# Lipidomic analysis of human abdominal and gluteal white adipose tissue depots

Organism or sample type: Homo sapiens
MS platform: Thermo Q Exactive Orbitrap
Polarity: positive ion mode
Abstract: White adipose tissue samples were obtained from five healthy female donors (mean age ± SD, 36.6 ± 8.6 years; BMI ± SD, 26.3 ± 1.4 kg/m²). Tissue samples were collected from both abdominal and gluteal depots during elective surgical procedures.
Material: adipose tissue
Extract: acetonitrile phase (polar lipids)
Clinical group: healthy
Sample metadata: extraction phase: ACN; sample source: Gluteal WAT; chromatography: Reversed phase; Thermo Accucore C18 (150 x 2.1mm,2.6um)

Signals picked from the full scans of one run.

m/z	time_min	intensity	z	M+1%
299.1106	0.93	5.2e5	-	-
838.5429	0.93	4.3e5	1	49
309.2276	0.93	4.1e5	-	-
293.1968	0.93	2.2e5	-	-
295.1529	0.93	8.5e4	-	-
306.2643	0.97	5.7e5	-	-
280.1857	0.97	2.0e5	-	-
300.8956	0.97	1.2e5	-	-
269.1752	0.97	1.2e5	-	-
434.7811	1.02	6.0e5	2	72
996.6013	1.02	5.0e5	1	58
294.8615	1.02	5.0e5	3	48
342.3007	1.02	3.4e5	-	-
363.2611	1.02	3.0e5	-	-
520.8179	1.02	2.7e5	2	77
491.7967	1.02	2.5e5	-	-
456.7938	1.02	2.3e5	-	-
570.8259	1.02	1.8e5	2	51
356.9101	1.02	1.8e5	-	-
316.2485	1.02	1.6e5	-	-
265.1804	1.02	1.5e5	-	-
293.1735	1.02	1.3e5	-	-
344.2434	1.02	1.0e5	-	-
277.1780	1.06	5.6e5	-	-
255.1961	1.06	5.3e5	-	-
395.2905	1.06	4.4e5	-	-
300.2536	1.06	4.1e5	-	-
256.8511	1.06	2.5e5	-	-
255.1593	1.06	2.3e5	-	-
313.2377	1.06	2.2e5	-	-
272.2226	1.06	2.0e5	-	-
453.3462	1.06	2.0e5	-	-
328.2487	1.06	1.7e5	-	-
342.2640	1.06	1.6e5	-	-
850.7870	1.06	1.4e5	-	-
362.3076	1.11	6.0e5	-	-
301.1653	1.11	4.7e5	-	-
373.2724	1.11	4.5e5	-	-
439.3147	1.11	4.4e5	2	66
361.2344	1.11	4.2e5	-	-
513.8100	1.11	3.8e5	-	-
285.2061	1.11	3.8e5	-	-
417.3016	1.11	3.6e5	-	-
860.5942	1.11	3.4e5	-	-
400.2484	1.11	3.3e5	-	-
483.3415	1.11	3.1e5	-	-
330.2645	1.11	3.1e5	-	-
333.2061	1.11	2.8e5	-	-
598.4443	1.11	2.1e5	-	-
334.2955	1.15	5.4e5	-	-
362.7595	1.15	5.2e5	-	-
314.2694	1.15	5.1e5	-	-
498.2994	1.15	4.8e5	-	-
251.2008	1.15	3.6e5	-	-
362.2886	1.15	3.4e5	-	-
270.2150	1.15	2.2e5	-	-
768.5375	1.15	1.9e5	-	-
358.2958	1.15	1.7e5	-	-
356.2797	1.15	1.4e5	-	-
309.5366	1.15	1.4e5	-	-
307.1893	1.15	1.4e5	-	-
386.2908	1.15	1.3e5	-	-
303.2328	1.15	1.3e5	-	-
413.2686	1.15	1.3e5	-	-
353.1950	1.15	1.2e5	-	-
279.1953	1.19	2.7e5	-	-
278.8939	1.19	2.3e5	-	-
384.3117	1.19	2.1e5	-	-
291.1949	1.19	1.8e5	-	-
258.2793	1.19	1.8e5	-	-
305.2102	1.19	1.5e5	-	-
311.1847	1.19	1.2e5	-	-
406.7866	1.19	1.2e5	-	-
360.2747	1.19	9.3e4	-	-
460.3645	1.19	7.7e4	-	-
270.3161	1.24	3.8e5	-	-
321.2427	1.24	2.5e5	-	-
281.2113	1.24	2.2e5	-	-
253.2168	1.24	2.0e5	-	-
335.2205	1.24	1.4e5	-	-
817.5722	1.24	1.4e5	-	-
654.5685	1.24	1.1e5	-	-
338.2474	1.28	4.6e5	1	30
407.3490	1.28	4.1e5	-	-
324.2751	1.28	3.6e5	-	-
315.2698	1.28	2.5e5	-	-
302.2695	1.28	2.1e5	-	-
334.2758	1.28	1.9e5	-	-
299.2222	1.28	1.8e5	-	-
312.2533	1.28	1.7e5	-	-
370.2958	1.28	1.5e5	-	-
325.2377	1.28	1.4e5	-	-
286.3108	1.32	5.8e5	-	-
362.8664	1.32	2.2e5	-	-
341.2692	1.32	1.9e5	-	-
344.2798	1.32	1.8e5	-	-
270.2436	1.32	1.4e5	-	-
262.8885	1.32	1.3e5	-	-
298.2464	1.32	1.3e5	-	-
330.3008	1.32	1.3e5	-	-
346.8808	1.32	1.2e5	-	-
272.1861	1.32	1.2e5	-	-
287.2010	1.32	9.5e4	-	-
267.2325	1.32	9.3e4	-	-
341.2330	1.32	9.3e4	-	-
304.8960	1.32	9.1e4	-	-
492.2991	1.32	8.5e4	-	-
283.2275	1.37	3.9e5	-	-
372.1366	1.37	3.4e5	-	-
328.2850	1.37	2.5e5	-	-
325.2007	1.37	2.1e5	-	-
469.3429	1.37	2.0e5	-	-
790.5894	1.37	8.2e4	-	-
260.2226	1.41	4.9e5	-	-
376.3065	1.41	4.2e5	1	22
332.2799	1.41	2.6e5	-	-
360.3115	1.41	2.2e5	-	-
382.3169	1.41	1.9e5	-	-
337.2361	1.41	1.6e5	-	-
307.2264	1.41	1.2e5	-	-
404.3378	1.41	9.2e4	-	-
251.1651	1.41	7.6e4	-	-
884.5756	1.41	5.7e4	-	-
388.3064	1.41	5.0e4	-	-
309.2062	1.46	2.1e5	-	-
453.3260	1.46	1.0e5	-	-
278.2482	1.46	7.1e4	-	-
280.2357	1.46	6.4e4	-	-
318.2417	1.46	5.9e4	-	-
257.1850	1.46	5.8e4	-	-
416.3016	1.46	5.2e4	-	-
408.8518	1.46	4.2e4	-	-
274.2383	1.51	1.1e5	-	-
309.2425	1.51	1.1e5	-	-
350.2695	1.51	6.0e4	-	-
544.4234	1.51	4.3e4	-	-
339.2169	1.55	1.2e5	-	-
294.8790	1.59	1.7e5	-	-
304.2487	1.59	1.7e5	-	-
351.2533	1.59	1.4e5	-	-
319.2251	1.59	1.2e5	-	-
398.3275	1.59	1.2e5	-	-
286.2745	1.59	6.9e4	-	-
521.3197	1.59	5.5e4	-	-
302.1969	1.59	4.3e4	-	-
419.2480	1.59	3.7e4	-	-
293.1754	1.64	2.7e5	-	-
265.2169	1.64	2.5e5	-	-
332.2801	1.64	2.2e5	-	-
305.9127	1.64	1.3e5	-	-
294.2432	1.64	1.1e5	-	-
379.8567	1.64	7.0e4	-	-
412.3425	1.64	4.4e4	-	-
616.1782	1.68	1.7e5	-	-
390.3222	1.68	1.3e5	-	-
425.1356	1.68	9.9e4	-	-
477.0972	1.68	9.5e4	-	-
486.8685	1.68	7.1e4	-	-
261.2215	1.68	6.6e4	-	-
305.2476	1.68	6.5e4	-	-
498.8427	1.68	5.5e4	-	-
374.2906	1.68	4.8e4	-	-
277.1287	1.68	4.0e4	-	-
415.1068	1.68	3.8e4	-	-
298.3476	1.73	5.1e5	1	25
269.2482	1.73	2.6e5	-	-
302.2706	1.73	2.2e5	-	-
298.2748	1.73	1.7e5	-	-
350.8931	1.73	1.5e5	-	-
323.2586	1.73	8.0e4	-	-
314.3059	1.73	7.9e4	-	-
326.2332	1.73	7.9e4	-	-
291.2321	1.73	7.6e4	-	-
499.0798	1.73	7.1e4	-	-
564.3601	1.73	5.4e4	-	-
474.3437	1.73	4.9e4	-	-
395.7908	1.73	4.2e4	-	-
271.1543	1.73	3.7e4	-	-
313.3218	1.77	2.2e5	-	-
368.3164	1.77	5.5e4	-	-
328.3218	1.82	2.4e5	-	-
362.3272	1.82	1.9e5	-	-
324.2539	1.82	1.7e5	-	-
616.4645	1.82	1.6e5	-	-
542.3257	1.82	1.2e5	-	-
592.3741	1.86	4.6e5	-	-
504.3214	1.86	4.6e5	-	-
314.3424	1.86	4.4e5	-	-
460.2950	1.86	4.2e5	-	-
556.4433	1.86	3.2e5	-	-
636.4006	1.86	2.9e5	-	-
296.2592	1.86	2.6e5	-	-
336.3115	1.86	2.6e5	-	-
453.3475	1.86	2.6e5	-	-
280.2643	1.86	1.9e5	-	-
572.4373	1.86	1.9e5	-	-
320.2567	1.86	1.8e5	-	-
600.4689	1.86	1.6e5	-	-
372.3116	1.86	1.4e5	-	-
532.3858	1.86	1.2e5	-	-
461.8299	1.86	8.4e4	-	-
371.2802	1.86	5.0e4	-	-
435.8714	1.86	3.5e4	-	-
512.4173	1.91	5.9e5	1	30
548.3479	1.91	5.7e5	-	-
424.3645	1.91	4.0e5	-	-
528.4119	1.91	3.0e5	-	-
415.3905	1.91	2.4e5	-	-
255.2325	1.91	2.3e5	-	-
281.1739	1.91	2.2e5	-	-
488.3597	1.91	1.9e5	-	-
374.3274	1.91	1.5e5	-	-
518.3255	1.91	1.2e5	-	-
500.2788	1.91	8.1e4	-	-
369.3009	1.91	6.5e4	-	-
505.8558	1.91	6.2e4	-	-
335.2575	1.91	5.0e4	-	-
273.1855	1.95	3.9e5	-	-
484.3858	1.95	2.9e5	-	-
277.2168	1.95	1.6e5	-	-
316.2855	1.95	1.6e5	-	-
344.3164	1.95	1.4e5	-	-
270.2797	1.95	5.0e4	-	-
876.8037	1.95	3.6e4	-	-
440.3597	1.99	2.5e5	-	-
370.2959	1.99	1.8e5	-	-
444.3331	1.99	1.8e5	-	-
356.3167	1.99	1.1e5	-	-
333.2409	1.99	6.9e4	-	-
396.3331	2.04	1.4e5	-	-
400.3065	2.04	1.1e5	-	-
386.3272	2.04	8.1e4	-	-
384.3480	2.04	5.2e4	-	-
414.1840	2.08	2.2e5	-	-
468.3101	2.08	2.0e5	1	33
352.3066	2.08	1.0e5	-	-
370.3326	2.08	9.9e4	-	-
491.1132	2.08	7.9e4	-	-
439.1513	2.08	7.8e4	-	-
311.8691	2.08	6.3e4	-	-
688.5230	2.08	5.3e4	-	-
305.2694	2.13	3.8e5	-	-
316.3219	2.13	2.0e5	-	-
766.5337	2.13	1.1e5	-	-
456.1416	2.13	4.1e4	-	-
291.2537	2.17	3.7e5	-	-
722.5071	2.17	3.2e5	-	-
308.2803	2.17	2.9e5	-	-
322.2960	2.17	2.5e5	-	-
762.4558	2.17	1.4e5	-	-
372.3483	2.17	1.3e5	-	-
396.2754	2.17	1.2e5	-	-
767.4121	2.17	8.5e4	-	-
310.2374	2.17	8.4e4	-	-
372.1671	2.17	5.0e4	-	-
513.0959	2.17	4.9e4	-	-
315.2539	2.17	4.0e4	-	-
568.3416	2.21	1.5e5	-	-
354.3375	2.21	1.0e5	-	-
674.5068	2.21	9.3e4	-	-
391.1084	2.21	6.4e4	-	-
630.4799	2.26	1.3e5	-	-
292.2853	2.26	6.3e4	-	-
557.4464	2.26	5.9e4	-	-
852.5703	2.30	2.4e5	-	-
526.2943	2.30	1.7e5	-	-
383.3165	2.30	5.5e4	-	-
535.9035	2.30	3.7e4	-	-
448.2918	2.35	4.8e5	-	-
808.5435	2.35	3.3e5	-	-
572.3362	2.35	2.5e5	-	-
302.2697	2.35	1.6e5	-	-
586.4529	2.35	1.4e5	-	-
452.2786	2.35	8.9e4	-	-
489.3992	2.35	7.8e4	-	-
728.4499	2.39	3.2e5	-	-
776.5747	2.39	2.7e5	1	52
542.4272	2.39	1.8e5	-	-
325.2743	2.39	9.2e4	-	-
558.9052	2.39	6.6e4	-	-
732.5486	2.44	4.5e5	-	-
764.5171	2.44	3.9e5	-	-
287.2224	2.44	2.2e5	-	-
498.4013	2.44	2.0e5	-	-
485.3586	2.44	1.8e5	-	-
332.2802	2.44	1.5e5	-	-
337.2744	2.44	8.1e4	-	-
686.4971	2.44	6.1e4	-	-
254.1393	2.44	3.9e4	-	-
281.2958	2.48	5.4e5	-	-
548.3353	2.48	4.4e5	-	-
720.4909	2.48	3.7e5	-	-
689.5252	2.48	2.7e5	-	-
282.2798	2.48	2.2e5	-	-
463.3439	2.48	2.0e5	2	41
524.2763	2.48	1.4e5	-	-
580.4165	2.48	7.3e4	-	-
340.3581	2.48	4.9e4	-	-
646.4549	2.48	4.5e4	-	-
272.9450	2.48	4.4e4	-	-
431.3851	2.52	2.5e5	-	-
454.3751	2.52	2.1e5	-	-
441.3323	2.52	1.9e5	2	65
542.3231	2.52	1.8e5	-	-
486.3802	2.52	1.6e5	-	-
293.2481	2.52	7.4e4	-	-
381.3414	2.52	6.8e4	-	-
404.3381	2.52	5.2e4	-	-
344.2437	2.52	3.7e4	-	-
353.2687	2.57	2.2e5	-	-
329.2804	2.57	2.1e5	-	-
374.3636	2.57	2.0e5	-	-
676.4643	2.57	1.8e5	-	-
820.6011	2.57	1.8e5	-	-
419.3174	2.57	1.6e5	-	-
410.3485	2.57	1.2e5	-	-
536.3907	2.57	1.0e5	2	73
511.3047	2.57	8.9e4	-	-
750.4538	2.57	6.5e4	-	-
363.8710	2.57	4.8e4	-	-
545.4620	2.57	4.8e4	-	-
256.8511	2.57	3.7e4	-	-
776.5747	2.61	3.7e5	-	-
336.3114	2.61	3.7e5	-	-
397.2959	2.61	2.7e5	-	-
442.3537	2.61	1.5e5	-	-
632.4384	2.61	1.4e5	-	-
528.3101	2.61	9.8e4	-	-
307.1908	2.61	9.2e4	-	-
271.1546	2.61	6.6e4	-	-
505.8567	2.61	4.2e4	-	-
327.2172	2.61	3.8e4	-	-
482.3255	2.66	6.2e5	-	-
730.4654	2.66	6.0e5	-	-
732.5486	2.66	5.3e5	1	39
735.4206	2.66	4.6e5	-	-
319.2849	2.66	3.4e5	-	-
438.3225	2.66	2.9e5	-	-
758.4964	2.66	1.8e5	-	-
492.3651	2.66	1.5e5	2	66
514.3772	2.66	1.3e5	2	59
385.1790	2.66	1.1e5	-	-
414.8684	2.66	8.9e4	-	-
601.5244	2.66	7.0e4	-	-
500.3957	2.66	5.8e4	-	-
848.7717	2.66	5.2e4	-	-
316.2853	2.70	3.6e5	-	-
375.2513	2.70	3.0e5	-	-
384.3115	2.70	1.4e5	-	-
613.4268	2.70	9.5e4	-	-
285.2430	2.70	8.1e4	-	-
297.2066	2.70	7.0e4	-	-
292.2852	2.70	4.4e4	-	-
453.1672	2.70	4.2e4	-	-
384.3592	2.75	4.8e5	-	-
470.3515	2.75	2.1e5	2	47
311.2950	2.75	1.5e5	-	-
560.4173	2.75	7.4e4	-	-
430.8545	2.75	7.4e4	-	-
602.4283	2.75	6.9e4	-	-
299.3508	2.75	6.3e4	-	-
320.3165	2.75	6.2e4	-	-
342.3737	2.79	4.9e5	-	-
443.4218	2.79	4.5e5	1	29
448.3390	2.79	2.4e5	2	41
253.1803	2.79	2.3e5	-	-
284.8704	2.79	1.7e5	-	-
450.3220	2.79	1.1e5	-	-
878.6428	2.79	9.0e4	-	-
544.3859	2.79	8.6e4	-	-
509.8760	2.79	5.3e4	-	-
546.3569	2.84	4.4e5	1	30
732.4444	2.84	2.4e5	1	35
834.6162	2.84	2.1e5	1	47
426.3249	2.84	2.0e5	2	43
737.3994	2.84	1.7e5	-	-
760.4751	2.84	1.5e5	-	-
628.4998	2.84	1.4e5	-	-
350.3063	2.84	7.5e4	-	-
624.4423	2.84	5.3e4	-	-
460.2939	2.84	4.2e4	-	-
540.4481	2.88	4.6e5	1	32
576.3789	2.88	4.3e5	-	-
270.3160	2.88	3.4e5	-	-
532.3526	2.88	3.3e5	-	-
584.4742	2.88	2.6e5	-	-
270.2797	2.88	1.2e5	-	-
453.3990	2.88	8.0e4	-	-
472.3643	2.88	7.3e4	-	-
763.4577	2.88	4.1e4	-	-
400.3429	2.92	5.4e5	-	-
790.5898	2.92	4.6e5	1	48
408.2307	2.92	4.2e5	-	-
804.5020	2.92	3.1e5	1	43
492.8855	2.92	9.4e4	-	-
429.3197	2.92	8.9e4	-	-
682.5994	2.92	7.4e4	-	-
373.2959	2.92	6.8e4	-	-
446.3490	2.92	6.1e4	-	-
560.8732	2.92	6.1e4	-	-
